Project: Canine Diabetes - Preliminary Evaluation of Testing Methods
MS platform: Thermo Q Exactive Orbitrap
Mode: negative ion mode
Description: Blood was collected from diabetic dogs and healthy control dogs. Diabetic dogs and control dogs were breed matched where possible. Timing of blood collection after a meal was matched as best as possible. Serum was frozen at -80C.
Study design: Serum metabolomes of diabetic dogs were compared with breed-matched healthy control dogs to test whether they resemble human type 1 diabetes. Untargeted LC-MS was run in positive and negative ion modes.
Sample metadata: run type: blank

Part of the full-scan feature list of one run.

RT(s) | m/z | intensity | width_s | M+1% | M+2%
1020 | 849.5478 | 3.2e4 | 3 | - | -
1020 | 816.5758 | 2.4e4 | 2 | - | -
1020 | 169.8340 | 9.5e4 | 18 | - | -
1020 | 821.5589 | 4.1e4 | 2 | - | -
1020 | 837.5831 | 3.1e4 | 1 | - | -
1020 | 790.5412 | 3.1e4 | 1 | - | -
1020 | 822.5379 | 2.6e4 | 1 | - | -
1020 | 868.6094 | 2.5e4 | 4 | - | -
1020 | 805.5765 | 1.5e5 | 39 | - | -
1020 | 171.8314 | 5.2e4 | 16 | - | -
1020 | 116.7957 | 4.7e4 | 1 | - | -
1020 | 872.5596 | 3.6e4 | 6 | - | -
1020 | 114.0196 | 3.4e4 | 15 | - | -
1021 | 88.0059 | 1.1e5 | 1 | - | -
1021 | 137.0595 | 3.2e4 | 2 | - | -
1021 | 206.0683 | 2.5e4 | 2 | - | -
1021 | 162.0427 | 1.6e5 | 2 | - | -
1021 | 184.0511 | 1.6e5 | 4 | - | -
1021 | 150.0551 | 1.6e5 | 2 | - | -
1021 | 187.0502 | 1.3e5 | 2 | - | -
1021 | 160.0268 | 1.3e5 | 3 | - | -
1021 | 198.0669 | 1.2e5 | 2 | - | -
1021 | 187.0739 | 1.1e5 | 2 | - | -
1021 | 213.0530 | 1.1e5 | 2 | - | -
1021 | 224.0691 | 9.5e4 | 2 | - | -
1021 | 164.0578 | 9.4e4 | 1 | - | -
1021 | 187.0625 | 9.1e4 | 5 | - | -
1021 | 81.0453 | 8.7e4 | 2 | - | -
1021 | 175.0261 | 7.1e4 | 2 | - | -
1021 | 100.9991 | 7.1e4 | 1 | - | -
1021 | 200.0816 | 7.1e4 | 2 | - | -
1021 | 190.0371 | 6.7e4 | 2 | - | -
1021 | 199.0375 | 6.6e4 | 2 | - | -
1021 | 227.0686 | 6.4e4 | 2 | - | -
1021 | 192.0525 | 6.2e4 | 1 | - | -
1021 | 189.0662 | 6.0e4 | 2 | - | -
1021 | 191.0575 | 5.9e4 | 2 | - | -
1021 | 201.0894 | 5.9e4 | 2 | - | -
1021 | 177.0781 | 5.5e4 | 2 | - | -
1021 | 162.0785 | 5.4e4 | 1 | - | -
1021 | 229.0844 | 4.9e4 | 1 | - | -
1021 | 225.0775 | 4.9e4 | 1 | - | -
1021 | 214.0736 | 4.6e4 | 2 | - | -
1021 | 176.0467 | 4.5e4 | 1 | - | -
1021 | 167.9394 | 4.3e4 | 1 | - | -
1021 | 202.0373 | 3.3e4 | 1 | - | -
1021 | 203.0686 | 3.3e4 | 2 | - | -
1021 | 200.0686 | 3.1e4 | 2 | - | -
1021 | 240.0642 | 2.6e4 | 1 | - | -
1021 | 173.0584 | 1.7e5 | 2 | - | -
1021 | 163.0262 | 1.7e5 | 2 | - | -
1021 | 84.0216 | 1.6e5 | 2 | - | -
1021 | 177.0417 | 1.5e5 | 2 | - | -
1021 | 164.0341 | 1.5e5 | 2 | - | -
1021 | 190.0735 | 1.4e5 | 2 | - | -
1021 | 173.0349 | 1.3e5 | 2 | - | -
1021 | 213.0892 | 1.3e5 | 2 | - | -
1021 | 202.0734 | 1.3e5 | 2 | - | -
1021 | 179.0573 | 1.2e5 | 2 | - | -
1021 | 151.0625 | 1.2e5 | 2 | - | -
1021 | 215.0687 | 1.2e5 | 2 | - | -
1021 | 175.0509 | 1.2e5 | 2 | - | -
1021 | 123.0075 | 1.1e5 | 2 | - | -
1021 | 148.0272 | 1.1e5 | 2 | - | -
1021 | 93.0454 | 1.1e5 | 6 | - | -
1021 | 152.0465 | 1.1e5 | 2 | - | -
1021 | 113.0356 | 1.0e5 | 2 | - | -
1021 | 225.0895 | 9.3e4 | 2 | - | -
1021 | 91.0064 | 9.0e4 | 4 | - | -
1021 | 238.0845 | 8.6e4 | 2 | - | -
1021 | 204.0524 | 8.3e4 | 2 | - | -
1021 | 201.0532 | 8.1e4 | 2 | - | -
1021 | 137.0231 | 8.0e4 | 2 | - | -
1021 | 96.0200 | 7.5e4 | 2 | - | -
1021 | 236.0689 | 7.4e4 | 2 | - | -
1021 | 212.0811 | 7.2e4 | 2 | - | -
1021 | 186.0666 | 6.9e4 | 2 | - | -
1021 | 185.0346 | 6.8e4 | 4 | - | -
1021 | 98.0245 | 6.8e4 | 9 | - | -
1021 | 226.0843 | 6.6e4 | 1 | - | -
1021 | 111.0331 | 6.4e4 | 1 | - | -
1021 | 112.0277 | 5.3e4 | 1 | - | -
1021 | 189.0532 | 4.8e4 | 2 | - | -
1021 | 189.0784 | 4.8e4 | 1 | - | -
1021 | 198.0539 | 4.8e4 | 5 | - | -
1021 | 216.0529 | 4.2e4 | 2 | - | -
1021 | 148.0756 | 4.1e4 | 2 | - | -
1021 | 225.0532 | 3.8e4 | 2 | - | -
1021 | 218.0683 | 3.6e4 | 2 | - | -
1021 | 252.1003 | 3.3e4 | 1 | - | -
1021 | 241.0843 | 3.2e4 | 2 | - | -
1021 | 166.0500 | 3.2e4 | 1 | - | -
1021 | 203.0577 | 3.0e4 | 1 | - | -
1022 | 164.0466 | 1.2e5 | 5 | - | -
1022 | 163.0388 | 6.0e4 | 5 | - | -
1022 | 240.1005 | 4.9e4 | 1 | - | -
1022 | 214.0611 | 3.9e4 | 1 | - | -
1022 | 237.0771 | 3.9e4 | 2 | - | -
1022 | 178.0497 | 3.6e4 | 2 | - | -
1022 | 189.0418 | 9.6e4 | 4 | - | -
